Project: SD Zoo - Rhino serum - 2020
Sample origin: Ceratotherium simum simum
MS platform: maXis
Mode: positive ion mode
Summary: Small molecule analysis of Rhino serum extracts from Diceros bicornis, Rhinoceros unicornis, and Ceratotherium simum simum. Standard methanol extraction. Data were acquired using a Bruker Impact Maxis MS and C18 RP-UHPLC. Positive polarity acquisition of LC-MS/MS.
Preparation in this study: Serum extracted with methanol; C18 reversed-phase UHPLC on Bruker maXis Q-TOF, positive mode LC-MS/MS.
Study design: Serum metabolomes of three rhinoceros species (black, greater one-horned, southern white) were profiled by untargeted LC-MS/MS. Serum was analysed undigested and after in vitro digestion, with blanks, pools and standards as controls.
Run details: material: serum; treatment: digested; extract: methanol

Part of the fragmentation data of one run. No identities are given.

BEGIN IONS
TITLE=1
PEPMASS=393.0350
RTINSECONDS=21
128.9824 53
138.9697 87
149.0216 37
156.9804 931
157.9830 56
174.9904 999
175.9966 48
190.9639 61
193.0022 774
194.0017 49
211.0096 121
256.9957 54
275.0079 332
293.0165 181
END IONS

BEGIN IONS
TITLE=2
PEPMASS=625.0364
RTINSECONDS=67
475.9947 30
477.9902 43
540.0069 127
558.0173 34
622.0291 999
623.0325 201
END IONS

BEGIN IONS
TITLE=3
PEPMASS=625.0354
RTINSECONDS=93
393.9706 31
477.9901 42
540.0067 121
558.0160 41
622.0286 999
623.0318 189
END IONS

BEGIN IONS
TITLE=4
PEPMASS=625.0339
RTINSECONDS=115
393.9702 31
475.9938 32
477.9891 47
540.0067 124
558.0162 41
622.0294 999
623.0322 202
END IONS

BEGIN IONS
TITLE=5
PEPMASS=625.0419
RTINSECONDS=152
477.9890 45
540.0070 120
558.0177 37
622.0292 999
623.0322 190
END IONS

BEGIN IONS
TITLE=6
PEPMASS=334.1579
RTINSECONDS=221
131.0012 49
131.0565 65
164.0395 752
165.0476 999
166.0511 121
299.1213 56
300.1295 57
316.1471 354
317.1323 481
318.1385 55
319.1307 57
334.1581 403
END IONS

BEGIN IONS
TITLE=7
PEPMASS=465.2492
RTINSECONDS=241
223.0961 34
243.0555 35
271.0936 33
463.2915 117
465.2495 999
END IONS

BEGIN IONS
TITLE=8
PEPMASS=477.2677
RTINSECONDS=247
197.0111 35
265.0803 35
287.1425 50
419.2305 45
477.2659 999
END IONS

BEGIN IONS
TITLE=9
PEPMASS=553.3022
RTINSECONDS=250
215.0221 50
281.1018 51
357.0777 50
551.3439 73
553.3016 999
END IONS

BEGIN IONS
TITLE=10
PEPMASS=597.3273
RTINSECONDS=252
137.0574 18
181.0833 18
597.3262 999
END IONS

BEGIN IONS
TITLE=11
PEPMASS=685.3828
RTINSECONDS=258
273.1061 44
351.0712 41
622.0323 43
685.3812 999
END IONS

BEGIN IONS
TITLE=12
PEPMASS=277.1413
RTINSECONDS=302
154.0781 38
165.0471 34
173.0514 102
183.0369 61
201.0464 999
202.0524 45
219.0571 673
220.0617 57
END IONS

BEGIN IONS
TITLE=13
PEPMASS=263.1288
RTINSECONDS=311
106.0620 62
107.0811 47
122.0744 47
159.0748 41
207.9460 45
247.0965 143
248.1049 260
249.1065 63
263.1288 999
END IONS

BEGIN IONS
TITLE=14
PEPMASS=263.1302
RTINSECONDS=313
93.0679 45
95.0860 57
102.0910 66
106.0645 49
107.0678 50
131.0600 46
133.0148 46
221.0944 56
247.0982 74
248.1062 299
263.1301 999
END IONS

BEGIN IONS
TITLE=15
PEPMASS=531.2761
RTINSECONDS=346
111.0438 38
119.0852 999
120.0887 117
133.0640 128
134.0674 31
135.0808 66
263.1283 71
END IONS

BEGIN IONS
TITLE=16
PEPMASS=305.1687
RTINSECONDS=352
81.0704 41
97.0668 35
99.9864 37
163.0295 52
164.0403 882
165.0477 999
166.0328 53
166.0536 86
167.0458 46
305.1687 420
END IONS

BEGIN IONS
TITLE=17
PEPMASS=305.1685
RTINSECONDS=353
109.1015 44
157.0224 41
163.0330 65
164.0403 826
165.0474 999
166.0490 91
167.0430 43
305.1686 305
END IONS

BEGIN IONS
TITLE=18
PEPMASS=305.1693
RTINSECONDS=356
106.0890 49
164.0404 748
165.0478 999
166.0347 40
166.0500 53
303.3099 75
305.1692 388
END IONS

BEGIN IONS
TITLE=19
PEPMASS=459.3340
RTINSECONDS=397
123.0427 40
123.0816 63
137.0578 41
193.0415 40
236.1360 31
417.2372 122
418.2477 67
457.2787 33
459.3283 999
END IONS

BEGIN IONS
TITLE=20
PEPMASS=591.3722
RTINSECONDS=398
123.0409 999
153.0252 584
193.0827 584
317.2128 630
589.4012 600
END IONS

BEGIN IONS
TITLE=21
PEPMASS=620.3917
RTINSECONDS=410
289.9427 71
331.9555 159
351.9596 74
352.9485 58
373.9661 59
393.9707 225
395.9678 56
413.9778 159
415.9752 111
455.9870 210
457.9832 67
475.9949 233
477.9915 434
540.0080 999
541.0086 112
558.0222 310
559.0232 53
620.3915 248
END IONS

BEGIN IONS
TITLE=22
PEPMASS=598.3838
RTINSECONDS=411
103.0762 43
123.0404 44
133.0876 78
143.1064 55
193.0864 59
203.1047 47
309.1296 63
320.2569 53
595.3862 55
598.3823 999
END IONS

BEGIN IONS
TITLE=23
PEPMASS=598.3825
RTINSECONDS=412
87.0805 60
89.0603 76
123.0424 53
123.0846 69
177.0910 56
207.1008 48
223.0961 57
237.1091 68
353.1608 87
365.1916 61
595.3823 127
598.3830 999
END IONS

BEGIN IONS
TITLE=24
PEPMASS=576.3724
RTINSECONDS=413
87.0426 53
89.0610 65
123.0409 74
123.0759 54
235.1325 54
251.1314 53
293.1736 59
573.3506 64
576.3681 999
END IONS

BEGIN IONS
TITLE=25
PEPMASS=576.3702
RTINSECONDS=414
133.0878 88
143.1059 55
147.1021 57
195.1007 81
371.1680 57
576.3691 999
END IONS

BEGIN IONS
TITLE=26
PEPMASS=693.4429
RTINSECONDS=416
101.0604 52
133.0871 92
143.1048 53
211.0878 46
352.1848 51
690.0995 134
690.4401 216
690.7599 45
691.4290 110
693.4399 999
END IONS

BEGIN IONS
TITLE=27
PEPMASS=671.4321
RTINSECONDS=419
133.0855 54
181.0834 32
237.1112 36
295.0962 32
311.1515 51
364.2884 34
671.4288 999
END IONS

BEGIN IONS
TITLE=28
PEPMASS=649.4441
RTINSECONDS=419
181.0852 579
307.1551 773
307.2262 508
311.1459 442
323.1486 431
351.1832 547
364.2861 999
520.3165 436
646.0728 922
646.4020 850
646.9058 547
END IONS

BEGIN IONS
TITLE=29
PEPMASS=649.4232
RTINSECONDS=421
89.0594 53
133.0864 40
137.0619 22
143.1085 27
177.1098 29
305.1509 27
311.1505 41
345.2442 43
364.2852 48
385.1535 29
646.0844 48
646.4064 85
646.7400 25
649.4138 999
END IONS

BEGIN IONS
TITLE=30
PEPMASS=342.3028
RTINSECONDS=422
252.2703 125
264.2696 999
265.2730 213
266.2805 33
END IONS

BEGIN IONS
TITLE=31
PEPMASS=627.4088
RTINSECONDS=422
89.0589 60
164.9257 30
179.0720 37
187.1343 29
197.0786 29
219.1584 25
237.1090 34
291.1872 28
295.1639 26
364.2855 28
542.0093 48
543.0125 30
577.3611 26
606.3691 39
624.0338 275
624.8948 27
625.4273 26
627.4038 999
END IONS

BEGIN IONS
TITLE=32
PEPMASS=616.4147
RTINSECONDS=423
89.0591 259
99.0811 289
123.0426 244
129.0924 511
133.0843 423
137.0566 214
143.1074 287
147.1022 364
185.1164 212
191.1293 351
288.9343 217
345.2341 249
415.9738 394
455.9840 224
475.9928 381
477.9972 516
540.0036 999
558.0102 663
END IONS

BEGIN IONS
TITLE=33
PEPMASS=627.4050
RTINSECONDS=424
85.0655 29
101.0626 29
123.0415 64
124.0890 36
179.0685 35
197.0780 43
209.0762 49
213.1098 42
237.1120 29
295.1514 45
542.0099 40
624.0410 205
624.4105 29
625.0577 45
625.3909 33
627.4028 999
END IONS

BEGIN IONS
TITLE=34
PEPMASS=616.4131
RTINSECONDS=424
89.0604 215
143.1071 302
173.1165 195
178.1086 199
181.0838 302
193.0825 211
195.0998 226
295.1483 222
387.2275 217
393.9686 177
413.9764 325
455.9782 246
477.9862 345
540.0010 999
558.0212 340
577.3603 260
END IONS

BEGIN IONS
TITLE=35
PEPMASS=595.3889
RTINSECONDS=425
87.0421 37
89.0595 75
123.0441 36
133.0871 64
143.1060 49
164.9205 43
181.0838 41
185.1133 52
209.0751 42
295.1163 37
407.0768 31
417.2408 36
477.2706 31
517.3799 40
592.6362 41
595.3847 999
END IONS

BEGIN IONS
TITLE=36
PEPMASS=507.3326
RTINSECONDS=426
81.0695 32
121.0989 32
153.0550 45
197.0796 35
253.0730 32
265.1077 39
339.2244 37
507.3339 999
END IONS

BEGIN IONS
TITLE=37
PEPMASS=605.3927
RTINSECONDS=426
89.0602 48
119.0495 27
123.0415 33
137.0576 41
143.1071 35
147.1006 31
177.1198 31
181.0877 26
345.2323 27
584.8822 41
602.0506 30
602.3802 35
603.3953 33
605.3928 999
END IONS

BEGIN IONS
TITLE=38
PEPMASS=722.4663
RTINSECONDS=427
89.0590 79
101.0605 40
103.0798 47
147.1040 38
163.1033 44
343.2184 63
722.4672 999
END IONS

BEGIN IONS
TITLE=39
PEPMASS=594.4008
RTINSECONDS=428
89.0593 779
103.0736 303
115.0774 307
116.0841 334
123.0805 578
129.0912 582
133.0879 999
143.1066 319
147.1034 342
202.1556 342
223.0678 322
251.1311 311
295.1570 358
307.1562 338
311.1471 322
441.2890 315
461.3399 319
591.4058 527
END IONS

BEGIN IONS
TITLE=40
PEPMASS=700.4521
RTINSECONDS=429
89.0596 31
101.0569 28
113.0596 27
129.0904 28
133.0841 42
147.1022 57
197.0819 37
237.1096 35
251.1307 26
343.2300 32
679.4214 26
697.4511 43
700.4495 999
END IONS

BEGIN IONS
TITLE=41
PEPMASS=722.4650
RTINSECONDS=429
89.0580 42
123.0405 57
147.1005 72
178.1143 42
195.0979 41
309.1368 47
385.1766 56
719.4982 43
719.9785 50
722.4653 999
END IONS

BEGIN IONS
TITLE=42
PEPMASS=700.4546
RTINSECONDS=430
89.0588 51
103.0742 24
209.0786 28
397.1917 26
405.3001 27
697.4419 28
700.4481 999
END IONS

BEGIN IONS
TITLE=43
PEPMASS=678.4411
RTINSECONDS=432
89.0580 57
123.0849 23
133.0832 24
181.0807 25
195.0996 26
210.0924 21
229.0772 23
343.2118 26
657.9167 20
674.7580 26
675.4354 33
678.4381 999
END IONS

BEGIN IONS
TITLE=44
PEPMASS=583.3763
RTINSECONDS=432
87.0456 63
89.0564 58
103.0762 79
123.0419 98
133.0849 146
195.1011 58
197.0806 68
223.0967 57
237.1101 58
257.1148 55
261.0725 63
294.1420 64
311.1499 100
330.9974 56
562.8516 63
581.2566 125
583.3762 999
END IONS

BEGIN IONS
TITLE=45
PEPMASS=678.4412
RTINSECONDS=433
101.0602 47
103.0770 19
165.0939 27
177.1137 26
323.1486 24
359.2083 20
365.2415 20
385.1846 33
489.3060 22
658.4291 25
675.4296 28
678.4408 999
END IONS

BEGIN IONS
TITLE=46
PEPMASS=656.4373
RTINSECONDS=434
89.0596 741
123.0412 840
177.1161 999
181.0836 814
309.2083 622
343.2106 576
385.1857 510
654.4174 728
END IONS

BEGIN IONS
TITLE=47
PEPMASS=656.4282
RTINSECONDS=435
89.0585 41
101.0573 21
123.0441 26
143.1052 24
147.1003 25
197.0765 25
267.1183 24
294.1886 26
337.1646 21
368.2669 22
385.1790 21
635.9070 31
653.4266 42
654.4238 28
656.4236 999
END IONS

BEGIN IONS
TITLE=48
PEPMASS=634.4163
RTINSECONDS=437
85.0651 27
129.0928 28
133.0854 40
165.0990 28
329.1561 39
337.1653 30
345.2382 26
355.2152 33
613.8970 25
621.3685 25
631.0612 66
631.3984 81
631.7283 42
632.0688 23
634.4109 999
END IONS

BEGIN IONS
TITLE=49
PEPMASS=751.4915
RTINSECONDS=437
156.0961 44
345.2402 54
373.2267 50
749.4875 61
751.4828 999
END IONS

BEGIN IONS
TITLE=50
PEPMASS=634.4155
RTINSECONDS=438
89.0589 37
103.0749 45
121.0637 22
123.0409 50
133.0884 51
150.1011 27
191.0662 23
197.0777 26
329.1937 24
355.2183 23
385.1824 22
631.0612 45
631.3848 24
632.6475 41
634.4093 999
END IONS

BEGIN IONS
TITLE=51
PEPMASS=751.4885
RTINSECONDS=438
89.0595 41
99.0473 34
123.0784 28
129.0938 33
143.1081 36
751.4861 999
END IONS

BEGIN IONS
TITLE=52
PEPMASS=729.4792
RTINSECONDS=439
85.0647 32
101.0593 36
129.0856 25
133.0850 67
177.1147 25
181.0845 29
213.1114 26
237.1115 55
367.1778 27
369.1887 29
385.1889 26
521.3280 23
727.4571 26
729.4713 999
END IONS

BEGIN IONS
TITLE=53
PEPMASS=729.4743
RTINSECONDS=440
89.0590 43
99.0806 36
131.0709 26
133.0849 37
143.1073 36
211.0969 31
237.1139 31
253.1433 27
254.1121 26
283.1128 28
343.2277 27
369.1953 30
385.1834 26
399.2194 26
427.2242 25
727.4714 30
729.4742 999
END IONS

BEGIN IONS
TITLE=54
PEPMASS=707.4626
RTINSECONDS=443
89.0596 65
123.0415 42
133.0842 35
143.1040 53
145.0893 25
147.1007 25
171.1032 33
177.1102 42
193.0861 29
237.1107 37
345.2435 26
686.4244 34
707.4579 999
END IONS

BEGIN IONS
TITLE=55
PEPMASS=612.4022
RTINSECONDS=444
87.0442 42
89.0597 49
129.0922 86
133.0880 41
137.0570 89
173.1159 43
181.0819 51
195.1022 73
209.0816 59
237.1154 42
309.1839 42
311.1501 49
609.3481 85
610.3468 150
610.5862 46
612.3949 999
END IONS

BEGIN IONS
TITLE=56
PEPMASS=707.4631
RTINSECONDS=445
89.0597 53
101.0592 29
123.0414 40
129.0916 27
133.0864 39
147.1006 48
187.1329 32
200.1225 40
205.1440 29
209.0815 30
255.1178 36
437.1929 24
704.7881 29
707.4614 999
END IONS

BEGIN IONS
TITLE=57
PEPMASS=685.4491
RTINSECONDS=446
87.0439 39
89.0598 52
123.0430 38
129.0876 31
133.0849 38
143.1076 29
177.0927 22
265.1065 21
267.1674 22
399.2021 25
670.7497 21
685.4456 999
END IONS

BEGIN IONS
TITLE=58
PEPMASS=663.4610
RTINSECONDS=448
87.0448 40
131.1092 18
133.0862 52
143.1062 22
147.1011 22
171.0967 18
177.1096 27
197.0688 18
201.1523 18
327.1500 19
346.2617 18
367.1769 19
369.1944 20
603.2365 52
604.2458 38
663.4646 999
END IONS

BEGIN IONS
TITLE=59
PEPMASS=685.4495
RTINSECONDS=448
80.9447 26
89.0596 30
99.0829 26
123.0417 30
129.0866 25
133.0845 70
134.0913 22
147.0989 41
181.0852 53
200.1228 26
209.1194 32
237.1088 30
317.1961 23
329.1590 34
642.1273 24
665.4312 22
672.4100 22
685.4464 999
END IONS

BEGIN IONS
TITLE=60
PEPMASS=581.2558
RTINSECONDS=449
89.0571 30
103.0752 34
119.0850 31
123.0465 34
143.1044 37
207.0966 33
335.1854 33
343.2259 39
433.2593 35
578.3793 40
579.3854 208
581.2524 999
END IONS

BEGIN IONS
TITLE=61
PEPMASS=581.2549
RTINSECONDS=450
133.0855 39
145.0777 41
165.0881 52
181.0863 55
191.1296 39
195.0987 94
235.1290 44
237.1185 57
246.0518 42
251.1250 47
265.1070 39
579.3255 69
579.3877 120
581.2546 999
END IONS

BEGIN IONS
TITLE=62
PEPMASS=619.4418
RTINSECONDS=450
289.9487 88
331.9569 105
351.9638 67
391.9768 45
393.9745 225
411.9812 45
413.9786 122
415.9761 145
455.9885 157
457.9860 50
475.9962 164
477.9930 372
540.0092 888
541.0142 87
558.0230 311
581.2561 205
582.2576 60
619.4421 999
END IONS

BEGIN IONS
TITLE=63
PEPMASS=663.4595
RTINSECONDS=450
89.0613 885
133.0864 999
147.1007 451
161.1154 365
237.1054 337
307.1559 548
603.2381 743
604.2421 353
642.3979 341
661.3682 337
END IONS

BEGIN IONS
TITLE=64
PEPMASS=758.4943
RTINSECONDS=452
129.0909 23
133.0864 29
181.0841 20
187.1320 29
191.1341 20
209.0835 21
758.4914 999
END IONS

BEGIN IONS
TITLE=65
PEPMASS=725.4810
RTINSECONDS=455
85.0642 48
87.0814 44
89.0606 48
133.0835 52
143.1060 73
192.1213 47
207.1296 47
213.1119 44
222.1320 44
287.0832 57
343.2240 77
353.2018 50
379.2020 52
399.2365 54
725.4807 999
END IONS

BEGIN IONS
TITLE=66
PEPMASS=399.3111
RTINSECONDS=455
125.0636 57
209.0799 52
237.1095 71
343.2188 102
399.3100 999
END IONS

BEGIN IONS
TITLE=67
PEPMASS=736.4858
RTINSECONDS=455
89.0589 42
123.0410 36
129.0915 40
133.0892 32
143.1082 32
163.1020 35
195.1011 32
293.1267 37
373.2249 36
718.1097 33
732.7988 106
733.1368 62
733.4639 87
733.7972 64
733.9905 30
734.1360 31
734.4658 30
736.4772 999
END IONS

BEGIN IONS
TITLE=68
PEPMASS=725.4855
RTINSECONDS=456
89.0624 123
99.0842 61
101.0574 55
103.0752 75
123.0426 68
133.0867 110
143.1078 181
147.1043 58
163.0992 52
178.1086 53
191.0293 51
199.0934 52
207.1269 70
237.1103 63
343.2228 70
387.2357 85
723.4718 47
725.4850 999
END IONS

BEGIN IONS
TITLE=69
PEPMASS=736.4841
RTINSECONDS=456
89.0608 40
143.1052 36
209.0803 25
349.1975 23
619.3709 23
718.4551 31
732.8087 40
733.1368 48
733.4664 30
733.8068 28
734.1140 30
736.4808 999
END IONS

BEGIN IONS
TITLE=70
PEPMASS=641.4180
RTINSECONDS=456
123.0431 83
133.0860 87
147.1044 40
191.1304 54
343.2332 40
353.1570 38
620.9042 41
637.4235 38
638.3938 51
639.6393 54
639.9037 39
641.4183 999
END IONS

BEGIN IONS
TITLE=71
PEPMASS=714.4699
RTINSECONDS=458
89.0606 73
103.0743 28
123.0407 27
125.0610 20
129.0901 25
131.1088 26
133.0828 26
147.1014 35
177.0898 31
177.1117 24
237.1126 25
295.1639 25
693.4511 35
714.4684 999
END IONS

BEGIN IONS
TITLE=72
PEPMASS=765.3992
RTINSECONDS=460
89.0606 62
119.0519 21
123.0413 29
133.0856 72
134.0927 19
137.0574 38
147.0519 24
147.1003 18
161.1167 28
163.0766 27
166.0911 17
295.1574 25
375.3045 18
763.4191 19
765.3947 999
END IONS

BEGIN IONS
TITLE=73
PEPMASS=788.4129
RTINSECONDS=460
89.0594 29
115.0734 27
123.0425 36
129.0932 41
133.0868 153
161.1188 46
195.0963 27
223.1066 39
279.1236 27
295.1544 55
592.1552 28
786.8397 28
788.4094 999
END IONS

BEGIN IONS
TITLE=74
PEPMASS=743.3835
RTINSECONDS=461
73.0282 11
89.0607 40
119.0541 28
133.0852 31
144.0830 13
147.1004 12
177.1111 39
178.1055 14
207.1031 19
235.1332 11
255.1206 20
311.1500 11
327.1861 11
343.2263 12
453.2129 12
485.1115 11
743.3826 999
END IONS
